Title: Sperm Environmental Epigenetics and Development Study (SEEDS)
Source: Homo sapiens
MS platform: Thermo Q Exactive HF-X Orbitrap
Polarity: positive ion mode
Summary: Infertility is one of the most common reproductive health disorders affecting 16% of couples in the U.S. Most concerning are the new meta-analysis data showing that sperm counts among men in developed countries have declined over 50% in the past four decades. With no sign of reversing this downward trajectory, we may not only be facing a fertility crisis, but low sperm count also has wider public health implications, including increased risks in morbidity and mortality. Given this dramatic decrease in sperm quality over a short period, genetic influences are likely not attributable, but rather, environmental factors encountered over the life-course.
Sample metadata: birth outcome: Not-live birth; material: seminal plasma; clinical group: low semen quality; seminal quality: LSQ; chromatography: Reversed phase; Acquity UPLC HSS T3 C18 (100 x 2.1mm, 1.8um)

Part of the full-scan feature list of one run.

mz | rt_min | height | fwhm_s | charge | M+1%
411.1659 | 12.19 | 9.2e5 | 7 | - | -
193.1201 | 12.21 | 1.6e6 | 9 | - | -
301.2162 | 12.23 | 5.3e6 | 6 | - | -
209.1537 | 12.23 | 2.5e6 | 7 | - | -
570.3067 | 12.23 | 1.3e6 | 6 | - | -
223.1672 | 12.23 | 8.7e5 | 25 | - | -
147.1201 | 12.23 | 6.8e5 | 70 | - | -
427.2669 | 12.26 | 3.2e6 | 7 | 1 | 22
235.1305 | 12.26 | 1.4e6 | 5 | - | -
291.1566 | 12.26 | 1.0e6 | 5 | - | -
255.1566 | 12.28 | 8.8e6 | 6 | - | -
171.1380 | 12.28 | 1.0e6 | 10 | - | -
742.4533 | 12.28 | 8.3e5 | 6 | - | -
391.2091 | 12.31 | 2.3e7 | 5 | 1 | 20
331.1879 | 12.31 | 2.0e7 | 5 | - | -
333.2060 | 12.31 | 1.4e7 | 6 | 1 | 18
309.2060 | 12.31 | 7.7e6 | 5 | - | -
273.1849 | 12.31 | 4.5e6 | 8 | - | -
351.2165 | 12.31 | 4.4e6 | 6 | - | -
305.2111 | 12.31 | 1.6e6 | 8 | - | -
850.5116 | 12.31 | 1.2e6 | 20 | - | -
445.2198 | 12.34 | 1.4e7 | 4 | 1 | 25
405.2272 | 12.34 | 1.2e7 | 4 | 1 | 25
387.2165 | 12.34 | 1.1e7 | 4 | 1 | 23
369.2061 | 12.34 | 3.0e6 | 4 | - | -
223.1308 | 12.34 | 1.5e6 | 7 | - | -
341.2111 | 12.34 | 1.2e6 | 4 | - | -
393.2247 | 12.36 | 2.4e7 | 6 | - | -
335.2216 | 12.36 | 1.4e7 | 7 | 1 | 22
353.2321 | 12.36 | 7.0e6 | 6 | - | -
317.2111 | 12.36 | 5.6e6 | 8 | - | -
251.0001 | 12.36 | 3.1e6 | 7 | - | -
263.0561 | 12.36 | 2.8e6 | 28 | - | -
200.2374 | 12.36 | 9.8e5 | 6 | - | -
98.9843 | 12.39 | 1.8e7 | 7 | - | -
327.0080 | 12.39 | 1.5e7 | 7 | - | -
329.0051 | 12.39 | 1.5e7 | 7 | - | -
352.9841 | 12.39 | 1.1e7 | 6 | - | -
331.0021 | 12.39 | 4.7e6 | 7 | - | -
131.0106 | 12.39 | 2.7e6 | 7 | - | -
474.3217 | 12.39 | 1.7e6 | 8 | - | -
355.1879 | 12.40 | 2.2e7 | 5 | 1 | 21
265.2161 | 12.40 | 1.4e7 | 4 | - | -
425.2210 | 12.40 | 1.3e7 | 5 | - | -
357.2036 | 12.40 | 1.0e7 | 7 | 1 | 20
275.2005 | 12.40 | 9.9e6 | 4 | - | -
291.2318 | 12.40 | 9.8e6 | 7 | - | -
315.1955 | 12.40 | 6.9e6 | 5 | 1 | 21
399.2120 | 12.40 | 6.5e6 | 5 | 1 | 24
91.0543 | 12.40 | 4.2e6 | 5 | - | -
289.2162 | 12.40 | 3.5e6 | 4 | - | -
131.0857 | 12.40 | 3.3e6 | 5 | - | -
105.0700 | 12.40 | 2.9e6 | 10 | - | -
145.1013 | 12.40 | 2.3e6 | 10 | - | -
205.1224 | 12.40 | 2.1e6 | 4 | - | -
117.0700 | 12.40 | 2.0e6 | 8 | - | -
171.1169 | 12.40 | 2.0e6 | 7 | - | -
129.0700 | 12.40 | 2.0e6 | 7 | - | -
217.1224 | 12.40 | 1.8e6 | 8 | - | -
193.1223 | 12.40 | 1.5e6 | 10 | - | -
173.1326 | 12.40 | 1.5e6 | 5 | - | -
297.1848 | 12.40 | 1.5e6 | 10 | - | -
119.0857 | 12.40 | 1.4e6 | 7 | - | -
177.1275 | 12.40 | 1.3e6 | 5 | - | -
94.0414 | 12.40 | 1.3e6 | 5 | - | -
121.1013 | 12.40 | 1.2e6 | 5 | - | -
135.1169 | 12.40 | 1.2e6 | 7 | - | -
175.1119 | 12.40 | 1.1e6 | 8 | - | -
109.0649 | 12.40 | 1.1e6 | 5 | - | -
115.0544 | 12.40 | 9.9e5 | 8 | - | -
221.1528 | 12.40 | 9.7e5 | 5 | - | -
121.0650 | 12.40 | 9.6e5 | 8 | - | -
107.0856 | 12.40 | 9.2e5 | 7 | - | -
93.0700 | 12.40 | 9.2e5 | 11 | - | -
175.1483 | 12.40 | 9.1e5 | 5 | - | -
335.1827 | 12.40 | 9.1e5 | 10 | - | -
149.1326 | 12.40 | 8.8e5 | 5 | - | -
147.1170 | 12.40 | 8.8e5 | 7 | - | -
207.1375 | 12.40 | 8.8e5 | 7 | - | -
456.3036 | 12.40 | 8.4e5 | 14 | - | -
321.2424 | 12.48 | 2.2e7 | 4 | - | -
277.2162 | 12.48 | 1.3e7 | 4 | - | -
263.1254 | 12.48 | 4.0e6 | 6 | - | -
181.1224 | 12.48 | 2.5e6 | 6 | - | -
161.1326 | 12.48 | 2.2e6 | 8 | - | -
401.2283 | 12.48 | 1.8e6 | 11 | - | -
120.9795 | 12.50 | 1.8e7 | 35 | - | -
299.1829 | 12.50 | 2.7e6 | 4 | - | -
427.2092 | 12.50 | 1.9e6 | 14 | - | -
784.5006 | 12.50 | 8.9e5 | 7 | - | -
271.1879 | 12.52 | 1.3e6 | 8 | - | -
383.2193 | 12.52 | 9.6e5 | 14 | - | -
416.2797 | 12.52 | 7.5e5 | 13 | - | -
390.2640 | 12.55 | 2.4e6 | 9 | - | -
277.0718 | 12.55 | 6.6e5 | 38 | - | -
357.2036 | 12.58 | 1.8e7 | 6 | 1 | 21
134.1177 | 12.58 | 1.6e7 | 8 | - | -
295.2268 | 12.58 | 6.7e6 | 6 | 1 | 18
389.2322 | 12.58 | 6.7e6 | 6 | - | -
447.2356 | 12.58 | 6.3e6 | 6 | - | -
317.2111 | 12.58 | 5.9e6 | 6 | - | -
335.2217 | 12.58 | 5.3e6 | 6 | - | -
407.2429 | 12.58 | 2.4e6 | 9 | - | -
219.1381 | 12.58 | 2.3e6 | 8 | - | -
299.2006 | 12.58 | 1.5e6 | 6 | - | -
343.2268 | 12.58 | 1.2e6 | 6 | - | -
361.2370 | 12.58 | 8.9e5 | 11 | - | -
237.1462 | 12.60 | 8.0e6 | 6 | - | -
195.1381 | 12.60 | 1.2e6 | 11 | - | -
244.2636 | 12.63 | 4.2e6 | 8 | - | -
353.2299 | 12.66 | 1.9e7 | 5 | 1 | 18
331.2479 | 12.66 | 2.4e6 | 10 | - | -
313.2373 | 12.66 | 1.6e6 | 10 | - | -
249.1462 | 12.68 | 1.5e6 | 5 | - | -
317.2112 | 12.71 | 2.4e7 | 5 | 1 | 22
335.2216 | 12.71 | 2.0e7 | 5 | 1 | 22
405.1950 | 12.71 | 2.9e6 | 5 | - | -
227.2006 | 12.71 | 1.6e6 | 9 | - | -
195.1018 | 12.73 | 2.5e7 | 6 | - | -
141.0911 | 12.73 | 1.3e7 | 5 | - | -
167.0704 | 12.73 | 8.6e6 | 6 | - | -
84.9597 | 12.73 | 7.7e6 | 586 | - | -
253.1410 | 12.73 | 2.8e6 | 8 | - | -
255.1567 | 12.73 | 1.3e6 | 9 | - | -
143.1069 | 12.73 | 1.2e6 | 6 | - | -
120.9795 | 12.76 | 2.0e7 | 11 | - | -
134.1177 | 12.76 | 1.7e7 | 11 | - | -
317.1723 | 12.76 | 1.1e7 | 8 | 1 | 19
295.1904 | 12.76 | 9.9e6 | 5 | - | -
355.1880 | 12.76 | 6.4e6 | 6 | - | -
334.2093 | 12.76 | 1.1e6 | 8 | - | -
209.1537 | 12.78 | 2.0e6 | 6 | - | -
798.5163 | 12.78 | 2.0e6 | 11 | 1 | 40
151.0165 | 12.78 | 9.0e5 | 301 | - | -
476.3375 | 12.78 | 7.2e5 | 5 | - | -
389.2299 | 12.81 | 5.4e6 | 6 | - | -
368.1890 | 12.81 | 2.7e6 | 5 | - | -
267.1566 | 12.81 | 1.6e6 | 11 | - | -
244.2635 | 12.84 | 5.2e6 | 8 | - | -
144.9810 | 12.84 | 2.3e6 | 326 | - | -
349.2374 | 12.84 | 8.4e5 | 14 | - | -
335.2216 | 12.86 | 2.6e7 | 5 | 1 | 22
163.9767 | 12.86 | 1.9e7 | 32 | - | -
134.9966 | 12.86 | 5.9e6 | 25 | - | -
430.2954 | 12.86 | 1.4e6 | 14 | 1 | 25
260.0009 | 12.86 | 9.4e5 | 269 | - | -
227.9747 | 12.86 | 8.8e5 | 263 | - | -
134.1176 | 12.89 | 1.8e7 | 12 | - | -
149.9975 | 12.89 | 5.1e6 | 364 | - | -
800.5323 | 12.89 | 7.8e5 | 25 | 1 | 58
215.1431 | 12.91 | 4.5e6 | 6 | - | -
427.2092 | 12.97 | 8.3e6 | 5 | - | -
405.2271 | 12.97 | 7.6e6 | 5 | 1 | 26
239.1616 | 12.97 | 5.9e6 | 5 | - | -
351.2528 | 12.97 | 3.1e6 | 6 | - | -
349.1985 | 12.97 | 1.8e6 | 5 | - | -
129.1275 | 12.99 | 2.8e6 | 4 | - | -
405.1948 | 13.01 | 1.2e7 | 4 | 1 | 20
389.2298 | 13.01 | 6.6e6 | 6 | - | -
379.1855 | 13.01 | 3.9e6 | 6 | - | -
389.1408 | 13.01 | 3.9e6 | 8 | - | -
420.1593 | 13.01 | 3.9e6 | 6 | - | -
281.1899 | 13.01 | 3.5e6 | 9 | - | -
373.1686 | 13.01 | 3.4e6 | 4 | - | -
391.1413 | 13.01 | 2.9e6 | 6 | - | -
89.2992 | 13.01 | 2.8e6 | 6 | - | -
423.1675 | 13.01 | 2.1e6 | 11 | - | -
89.3001 | 13.01 | 1.8e6 | 8 | - | -
253.1410 | 13.01 | 1.8e6 | 6 | - | -
341.2296 | 13.01 | 1.3e6 | 8 | - | -
219.1377 | 13.01 | 6.5e5 | 11 | - | -
182.0237 | 13.04 | 1.4e7 | 80 | - | -
180.0284 | 13.04 | 8.8e5 | 317 | - | -
120.9795 | 13.07 | 2.2e7 | 28 | - | -
163.9768 | 13.07 | 1.7e7 | 31 | - | -
283.1880 | 13.07 | 6.3e6 | 5 | - | -
225.1462 | 13.07 | 2.3e6 | 9 | - | -
243.1956 | 13.07 | 2.2e6 | 6 | - | -
103.9782 | 13.07 | 1.7e6 | 313 | - | -
211.1693 | 13.07 | 8.0e5 | 9 | - | -
70.9805 | 13.07 | 7.8e5 | 351 | - | -
392.2796 | 13.09 | 9.2e6 | 6 | 1 | 24
111.1170 | 13.09 | 5.4e6 | 5 | - | -
199.1694 | 13.09 | 4.6e6 | 6 | - | -
240.1652 | 13.09 | 4.5e6 | 6 | - | -
251.1618 | 13.09 | 2.7e6 | 8 | - | -
217.1800 | 13.09 | 1.1e6 | 9 | - | -
275.1617 | 13.12 | 1.2e7 | 6 | 1 | 16
403.2456 | 13.12 | 1.1e7 | 6 | 1 | 24
345.2424 | 13.12 | 4.5e6 | 4 | - | -
387.2143 | 13.12 | 3.5e6 | 9 | 1 | 22
253.1799 | 13.12 | 3.5e6 | 6 | - | -
363.2530 | 13.12 | 2.5e6 | 4 | - | -
197.1174 | 13.12 | 2.2e6 | 6 | - | -
429.2250 | 13.12 | 1.9e6 | 9 | - | -
333.2424 | 13.12 | 1.6e6 | 9 | - | -
207.1357 | 13.12 | 1.5e6 | 4 | - | -
273.1097 | 13.14 | 1.3e7 | 4 | - | -
333.2060 | 13.14 | 7.5e6 | 8 | 1 | 22
291.2318 | 13.14 | 6.0e6 | 6 | - | -
